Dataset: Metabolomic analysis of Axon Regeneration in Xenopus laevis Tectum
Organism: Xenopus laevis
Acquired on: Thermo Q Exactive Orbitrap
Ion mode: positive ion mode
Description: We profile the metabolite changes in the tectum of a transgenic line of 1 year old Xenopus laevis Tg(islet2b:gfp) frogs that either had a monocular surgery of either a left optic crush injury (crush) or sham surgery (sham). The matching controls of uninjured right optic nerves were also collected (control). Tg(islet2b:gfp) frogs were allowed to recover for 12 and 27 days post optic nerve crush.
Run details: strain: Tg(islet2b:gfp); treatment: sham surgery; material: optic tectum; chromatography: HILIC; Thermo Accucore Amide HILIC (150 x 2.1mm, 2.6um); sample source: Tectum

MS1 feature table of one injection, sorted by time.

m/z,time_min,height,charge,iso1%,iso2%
270.2783,2.31,2.8e5,-,-,-
119.1179,2.31,2.7e5,-,-,-
172.1691,2.31,2.6e5,-,-,-
453.2083,2.31,2.5e5,-,-,-
176.1390,2.31,2.5e5,-,-,-
133.0758,2.31,2.5e5,-,-,-
160.1328,2.31,2.5e5,-,-,-
318.2782,2.31,2.4e5,-,-,-
144.1380,2.31,2.3e5,-,-,-
228.2680,2.31,2.2e5,-,-,-
278.0663,2.31,2.1e5,2,24,-
188.1638,2.31,2.0e5,-,-,-
87.0921,2.31,1.9e5,-,-,-
280.2990,2.31,1.8e5,-,-,-
137.0585,2.31,1.6e5,-,-,-
541.2606,2.31,1.6e5,-,-,-
99.0920,2.31,1.6e5,-,-,-
108.0809,2.31,1.5e5,-,-,-
109.0761,2.31,1.5e5,-,-,-
94.0655,2.31,1.5e5,-,-,-
90.9770,2.31,1.4e5,-,-,-
289.1402,2.31,1.4e5,-,-,-
101.1076,2.31,1.3e5,-,-,-
294.2783,2.31,1.3e5,-,-,-
585.2867,2.31,1.2e5,-,-,-
328.3200,2.31,1.2e5,-,-,-
465.2600,2.31,1.2e5,-,-,-
272.2939,2.31,1.2e5,-,-,-
254.2835,2.31,1.1e5,-,-,-
312.3614,2.31,1.1e5,-,-,-
301.0743,2.31,1.1e5,-,-,-
320.2939,2.31,1.1e5,-,-,-
773.4424,2.31,1.1e5,1,34,-
310.2730,2.31,1.0e5,-,-,-
405.0520,2.31,1.0e5,-,-,-
288.2888,2.31,1.0e5,-,-,-
328.2318,2.31,1.0e5,-,-,-
176.1429,2.31,9.8e4,-,-,-
479.0943,2.31,9.3e4,-,-,-
180.0585,2.31,8.3e4,-,-,-
120.0807,2.31,8.2e4,-,-,-
512.4142,2.31,7.7e4,-,-,-
193.1808,2.31,7.4e4,-,-,-
296.2939,2.33,7.6e5,1,19,-
259.1434,2.33,7.5e5,1,14,-
532.3829,2.33,7.3e5,1,33,-
118.1226,2.33,7.0e5,-,-,-
169.1331,2.33,7.0e5,-,-,-
186.1484,2.33,6.9e5,-,-,-
213.1050,2.33,6.8e5,-,-,-
344.2269,2.33,6.8e5,1,18,29
664.4612,2.33,6.6e5,1,33,4
196.2055,2.33,6.5e5,1,13,-
165.1383,2.33,6.5e5,-,-,-
210.1483,2.33,6.4e5,1,16,64
219.1486,2.33,6.4e5,1,12,-
256.1747,2.33,6.3e5,-,-,-
272.2576,2.33,6.2e5,1,15,-
359.2215,2.33,5.8e5,-,-,-
488.3570,2.33,5.8e5,1,27,-
305.1561,2.33,5.8e5,1,15,-
432.2791,2.33,5.8e5,1,20,-
198.0972,2.33,5.7e5,-,-,-
156.0417,2.33,5.7e5,-,-,-
388.2529,2.33,5.7e5,1,18,-
224.1751,2.33,5.5e5,-,-,-
277.1132,2.33,5.4e5,1,21,-
182.1899,2.33,5.3e5,-,-,-
129.1021,2.33,5.3e5,-,-,-
193.1331,2.33,5.0e5,-,-,-
233.0779,2.33,5.0e5,-,-,-
708.4872,2.33,4.9e5,1,36,-
389.1765,2.33,4.8e5,1,22,-
336.2362,2.33,4.8e5,-,-,-
308.2422,2.33,4.7e5,-,-,-
476.3053,2.33,4.7e5,1,23,-
313.1976,2.33,4.7e5,-,-,-
127.1228,2.33,4.5e5,-,-,-
228.2316,2.33,4.5e5,-,-,-
196.1440,2.33,4.4e5,-,-,-
277.1041,2.33,4.3e5,-,-,-
195.1223,2.33,4.3e5,-,-,-
240.1799,2.33,4.3e5,-,-,-
158.1536,2.33,4.3e5,-,-,-
520.3314,2.33,4.3e5,1,25,-
173.0781,2.33,4.2e5,-,-,-
365.1561,2.33,4.2e5,-,-,-
564.3574,2.33,4.0e5,1,24,-
360.2369,2.33,3.6e5,1,12,-
314.3043,2.33,3.6e5,1,19,-
331.2080,2.33,3.5e5,-,-,-
132.0030,2.33,3.5e5,-,-,-
114.1278,2.33,3.5e5,-,-,-
177.0878,2.33,3.5e5,-,-,-
251.1846,2.33,3.4e5,-,-,-
375.1954,2.33,3.4e5,-,-,-
608.3833,2.33,3.3e5,1,32,-
348.3250,2.33,3.3e5,1,32,-
222.1694,2.33,3.3e5,-,-,-
151.1226,2.33,3.2e5,-,-,-
215.1174,2.33,3.2e5,-,-,-
250.2006,2.33,3.2e5,-,-,-
255.1559,2.33,3.1e5,-,-,-
155.1539,2.33,3.1e5,-,-,-
140.0679,2.33,3.0e5,-,-,-
349.1822,2.33,2.9e5,-,-,-
652.4096,2.33,2.9e5,1,43,-
371.0911,2.33,2.9e5,1,22,-
150.1274,2.33,2.9e5,-,-,-
393.2847,2.33,2.8e5,1,32,28
387.0859,2.33,2.8e5,1,12,-
199.1621,2.33,2.7e5,-,-,-
179.1539,2.33,2.7e5,-,-,-
368.4240,2.33,2.7e5,-,-,-
342.1008,2.33,2.7e5,-,-,-
226.9508,2.33,2.6e5,-,-,-
351.1999,2.33,2.6e5,-,-,-
752.5135,2.33,2.6e5,1,35,-
186.1848,2.33,2.6e5,-,-,-
696.4356,2.33,2.6e5,1,36,-
509.2863,2.33,2.6e5,1,36,-
493.3122,2.33,2.5e5,1,26,-
123.0552,2.33,2.5e5,-,-,-
318.2912,2.33,2.5e5,-,-,-
444.3306,2.33,2.5e5,1,42,-
183.1488,2.33,2.4e5,-,-,-
437.2345,2.33,2.4e5,-,-,-
203.1750,2.33,2.3e5,-,-,-
157.1696,2.33,2.3e5,-,-,-
268.2110,2.33,2.3e5,-,-,-
117.1023,2.33,2.3e5,-,-,-
282.1903,2.33,2.2e5,-,-,-
197.1644,2.33,2.2e5,-,-,-
194.1284,2.33,2.2e5,-,-,-
581.3643,2.33,2.2e5,-,-,-
393.2082,2.33,2.2e5,-,-,-
326.3772,2.33,2.2e5,-,-,-
122.0964,2.33,2.2e5,-,-,-
174.0173,2.33,2.2e5,-,-,-
414.2141,2.33,2.2e5,-,-,-
421.3161,2.33,2.2e5,-,-,-
375.1609,2.33,2.1e5,1,17,-
537.3382,2.33,2.1e5,1,31,-
527.3101,2.33,2.1e5,1,16,-
481.2604,2.33,2.1e5,-,-,-
414.1466,2.33,2.1e5,-,-,-
495.0892,2.33,2.1e5,-,-,-
239.1482,2.33,2.1e5,-,-,-
244.2265,2.33,2.0e5,-,-,-
326.2526,2.33,2.0e5,-,-,-
296.2423,2.33,1.9e5,-,-,-
497.2343,2.33,1.9e5,-,-,-
729.4163,2.33,1.9e5,1,53,-
228.1952,2.33,1.9e5,-,-,-
116.1434,2.33,1.9e5,-,-,-
374.3406,2.33,1.9e5,-,-,-
230.1646,2.33,1.8e5,-,-,-
194.1145,2.33,1.8e5,-,-,-
317.0483,2.33,1.8e5,-,-,-
625.3906,2.33,1.8e5,1,41,-
115.1230,2.33,1.8e5,-,-,-
174.1484,2.33,1.8e5,-,-,-
425.2859,2.33,1.7e5,-,-,-
342.3356,2.33,1.7e5,-,-,-
189.0519,2.33,1.7e5,-,-,-
213.1381,2.33,1.7e5,-,-,-
131.1177,2.33,1.7e5,-,-,-
330.3146,2.33,1.7e5,-,-,-
286.3096,2.33,1.6e5,-,-,-
270.3147,2.33,1.6e5,-,-,-
449.3472,2.33,1.6e5,-,-,-
204.1953,2.33,1.6e5,-,-,-
482.4037,2.33,1.6e5,-,-,-
143.1176,2.33,1.6e5,-,-,-
796.5395,2.33,1.6e5,1,75,-
129.1385,2.33,1.6e5,-,-,-
449.3391,2.33,1.6e5,-,-,-
669.4162,2.33,1.5e5,-,-,-
154.0971,2.33,1.5e5,-,-,-
213.1777,2.33,1.5e5,-,-,-
569.3128,2.33,1.5e5,-,-,-
196.1076,2.33,1.4e5,-,-,-
128.1432,2.33,1.4e5,-,-,-
156.1380,2.33,1.4e5,-,-,-
302.2834,2.33,1.4e5,-,-,-
511.0841,2.33,1.4e5,-,-,-
398.2402,2.33,1.4e5,-,-,-
613.3392,2.33,1.4e5,-,-,-
277.0769,2.33,1.4e5,-,-,-
479.3577,2.33,1.4e5,-,-,-
233.1740,2.33,1.4e5,-,-,-
836.5198,2.33,1.3e5,1,71,-
245.1277,2.33,1.3e5,-,-,-
449.2859,2.33,1.3e5,-,-,-
155.1175,2.33,1.3e5,-,-,-
199.1225,2.33,1.3e5,-,-,-
330.3103,2.33,1.3e5,-,-,-
713.4425,2.33,1.3e5,-,-,-
216.1953,2.33,1.3e5,-,-,-
162.1273,2.33,1.3e5,-,-,-
165.1019,2.33,1.2e5,-,-,-
673.3385,2.33,1.2e5,-,-,-
106.0864,2.33,1.2e5,-,-,-
158.9637,2.33,1.2e5,-,-,-
171.1487,2.33,1.2e5,-,-,-
123.0916,2.33,1.2e5,-,-,-
388.2407,2.33,1.2e5,-,-,-
717.3657,2.33,1.2e5,-,-,-
438.3774,2.33,1.2e5,-,-,-
221.1854,2.33,1.2e5,-,-,-
774.5412,2.33,1.2e5,-,-,-
294.9381,2.33,1.1e5,-,-,-
388.3926,2.33,1.1e5,-,-,-
242.2107,2.33,1.1e5,-,-,-
318.2265,2.33,1.1e5,-,-,-
173.1070,2.33,1.1e5,-,-,-
303.1194,2.33,1.1e5,-,-,-
336.2733,2.33,1.1e5,-,-,-
242.2471,2.33,1.1e5,-,-,-
166.0719,2.33,1.1e5,-,-,-
525.2866,2.33,1.1e5,-,-,-
629.3127,2.33,1.1e5,-,-,-
191.1538,2.33,1.1e5,-,-,-
231.0988,2.33,1.1e5,-,-,-
291.2154,2.33,1.1e5,-,-,-
197.1103,2.33,1.1e5,-,-,-
526.4300,2.33,1.0e5,-,-,-
242.9248,2.33,1.0e5,-,-,-
81.9883,2.33,1.0e5,-,-,-
434.3112,2.33,1.0e5,-,-,-
169.0968,2.33,9.9e4,-,-,-
340.3927,2.33,9.9e4,-,-,-
91.0544,2.33,9.8e4,-,-,-
657.3651,2.33,9.8e4,-,-,-
345.1799,2.33,9.4e4,-,-,-
127.0864,2.33,9.3e4,-,-,-
172.1327,2.33,9.3e4,-,-,-
468.3882,2.33,9.3e4,-,-,-
410.3466,2.33,9.3e4,-,-,-
225.1591,2.33,9.2e4,-,-,-
310.2214,2.33,9.2e4,-,-,-
336.2424,2.33,9.2e4,-,-,-
453.1657,2.33,9.1e4,-,-,-
591.3850,2.33,9.1e4,-,-,-
138.0910,2.33,9.0e4,-,-,-
212.1655,2.33,9.0e4,-,-,-
460.2677,2.33,8.9e4,-,-,-
570.4556,2.33,8.8e4,-,-,-
156.1394,2.33,8.7e4,-,-,-
472.3617,2.33,8.7e4,-,-,-
156.1128,2.33,8.6e4,-,-,-
389.2497,2.33,8.6e4,-,-,-
556.4402,2.33,8.6e4,-,-,-
183.0947,2.33,8.5e4,-,-,-
271.1508,2.33,8.5e4,-,-,-
149.1070,2.33,8.5e4,-,-,-
161.1069,2.33,8.1e4,-,-,-
228.1013,2.33,8.0e4,-,-,-
400.3045,2.33,8.0e4,-,-,-
394.3516,2.33,8.0e4,-,-,-
473.2632,2.33,7.9e4,-,-,-
354.2839,2.33,7.9e4,-,-,-
292.2473,2.33,7.8e4,-,-,-
157.1333,2.33,7.7e4,-,-,-
335.1296,2.33,7.7e4,-,-,-
614.4817,2.33,7.7e4,-,-,-
121.0162,2.33,7.7e4,-,-,-
340.3200,2.33,7.6e4,-,-,-
164.1430,2.33,7.6e4,-,-,-
244.1902,2.33,7.5e4,-,-,-
817.4683,2.33,7.4e4,-,-,-
424.3620,2.33,7.4e4,-,-,-
441.2600,2.33,7.3e4,-,-,-
405.2599,2.33,7.2e4,-,-,-
299.1820,2.33,7.2e4,-,-,-
144.9818,2.40,6.6e5,-,-,-
146.9800,2.40,3.2e5,-,-,-
259.1434,2.40,2.3e5,-,-,-
641.3643,2.40,1.7e5,-,-,-
305.3023,2.40,1.4e5,-,-,-
173.0780,2.40,9.0e4,-,-,-
194.1284,2.40,8.2e4,-,-,-
326.3772,2.40,7.7e4,-,-,-
215.1174,2.40,7.6e4,-,-,-
139.1227,2.51,7.6e5,1,8,-
79.9902,2.51,7.0e5,-,-,-
209.1643,2.51,6.9e5,1,14,-
243.1486,2.51,6.3e5,1,17,-
324.1502,2.51,6.2e5,1,20,-
182.1284,2.51,5.9e5,-,-,-
296.2941,2.51,5.9e5,1,20,-
141.1383,2.51,5.8e5,1,8,-
130.1589,2.51,5.5e5,-,-,-
259.1435,2.51,5.4e5,1,16,-
348.2094,2.51,5.3e5,1,21,-
100.1123,2.51,5.3e5,-,-,-
352.1814,2.51,5.1e5,1,25,-
153.1383,2.51,5.1e5,1,8,-
261.1302,2.51,4.9e5,-,-,-
205.0790,2.51,4.8e5,1,13,-
146.9800,2.51,4.8e5,-,-,-
169.1332,2.51,4.8e5,1,10,-
210.1484,2.51,4.4e5,-,-,-
202.1797,2.51,4.3e5,-,-,-
346.3095,2.51,4.2e5,1,25,-
227.1207,2.51,4.0e5,-,-,-
312.2888,2.51,4.0e5,1,19,-
256.1747,2.51,3.9e5,1,6,-
118.1227,2.51,3.9e5,-,-,-
277.1133,2.51,3.7e5,1,21,-
300.2008,2.51,3.6e5,1,12,13
186.1484,2.51,3.6e5,-,-,-
344.2269,2.51,3.6e5,-,-,-
359.2215,2.51,3.6e5,-,-,-
229.1330,2.51,3.5e5,1,12,-
641.3645,2.51,3.5e5,1,35,-
277.1042,2.51,3.5e5,-,-,-
305.1562,2.51,3.5e5,-,-,-
85.0765,2.51,3.4e5,-,-,-
213.1051,2.51,3.4e5,-,-,-
597.3383,2.51,3.3e5,1,40,-
488.3569,2.51,3.2e5,1,28,-
186.1499,2.51,3.2e5,-,-,-
165.1383,2.51,3.2e5,-,-,-
553.3122,2.51,3.2e5,1,26,-
336.2363,2.51,3.2e5,-,-,-
224.1751,2.51,3.1e5,-,-,-
196.1440,2.51,3.1e5,-,-,-
75.1003,2.51,3.1e5,-,-,-
321.1301,2.51,3.1e5,1,22,-
314.3045,2.51,3.0e5,1,20,-
129.1021,2.51,3.0e5,-,-,-
95.0607,2.51,2.9e5,-,-,-
170.1550,2.51,2.9e5,-,-,-
158.1536,2.51,2.9e5,-,-,-
365.1562,2.51,2.9e5,1,19,-
193.1332,2.51,2.8e5,-,-,-
233.0780,2.51,2.7e5,-,-,-
182.1900,2.51,2.7e5,-,-,-
685.3906,2.51,2.7e5,1,38,-
127.1229,2.51,2.7e5,-,-,-
114.1278,2.51,2.7e5,-,-,-
313.1977,2.51,2.7e5,1,16,-
198.0973,2.51,2.6e5,-,-,-
272.0995,2.51,2.6e5,-,-,-
81.0452,2.51,2.6e5,-,-,-
119.1179,2.51,2.5e5,-,-,-
348.3251,2.51,2.5e5,1,30,-
270.2784,2.51,2.5e5,-,-,-
272.1849,2.51,2.4e5,-,-,-
212.1487,2.51,2.4e5,-,-,-
389.1765,2.51,2.4e5,1,32,-
509.2862,2.51,2.3e5,1,26,-
409.1823,2.51,2.3e5,-,-,-
123.0791,2.51,2.3e5,-,-,-
318.2913,2.51,2.3e5,-,-,-
272.2576,2.51,2.3e5,1,17,-
346.2214,2.51,2.2e5,-,-,-
375.1955,2.51,2.2e5,-,-,-
251.1846,2.51,2.2e5,-,-,-
245.1279,2.51,2.2e5,-,-,-
453.2083,2.51,2.1e5,-,-,-
308.2422,2.51,2.1e5,-,-,-
188.1640,2.51,2.1e5,-,-,-
176.1390,2.51,2.0e5,-,-,-
131.1177,2.51,2.0e5,-,-,-
195.1223,2.51,2.0e5,-,-,-
729.4167,2.51,1.9e5,1,31,-
172.1692,2.51,1.9e5,-,-,-
331.2081,2.51,1.9e5,-,-,-
387.0860,2.51,1.9e5,-,-,-
116.1434,2.51,1.9e5,-,-,-
144.1380,2.51,1.9e5,-,-,-
371.0912,2.51,1.9e5,1,24,-
280.2992,2.51,1.9e5,-,-,-
621.4385,2.51,1.8e5,1,21,-
228.2316,2.51,1.8e5,-,-,-
133.0758,2.51,1.8e5,-,-,-
368.4241,2.51,1.8e5,-,-,-
160.1329,2.51,1.7e5,-,-,-
186.1848,2.51,1.7e5,-,-,-
278.0664,2.51,1.7e5,2,25,-
228.2681,2.51,1.7e5,-,-,-
349.1823,2.51,1.7e5,-,-,-
140.0679,2.51,1.7e5,-,-,-
393.2848,2.51,1.7e5,-,-,-
194.1284,2.51,1.6e5,-,-,-
255.1560,2.51,1.6e5,-,-,-
87.0921,2.51,1.6e5,-,-,-
155.1442,2.51,1.6e5,-,-,-
577.4125,2.51,1.6e5,-,-,-
226.9509,2.51,1.6e5,-,-,-
318.2783,2.51,1.6e5,-,-,-
155.1539,2.51,1.6e5,-,-,-
444.3306,2.51,1.6e5,1,24,-
351.2000,2.51,1.5e5,-,-,-
665.4644,2.51,1.5e5,-,-,-
183.1488,2.51,1.5e5,-,-,-
537.3383,2.51,1.5e5,-,-,-
326.3772,2.51,1.5e5,-,-,-
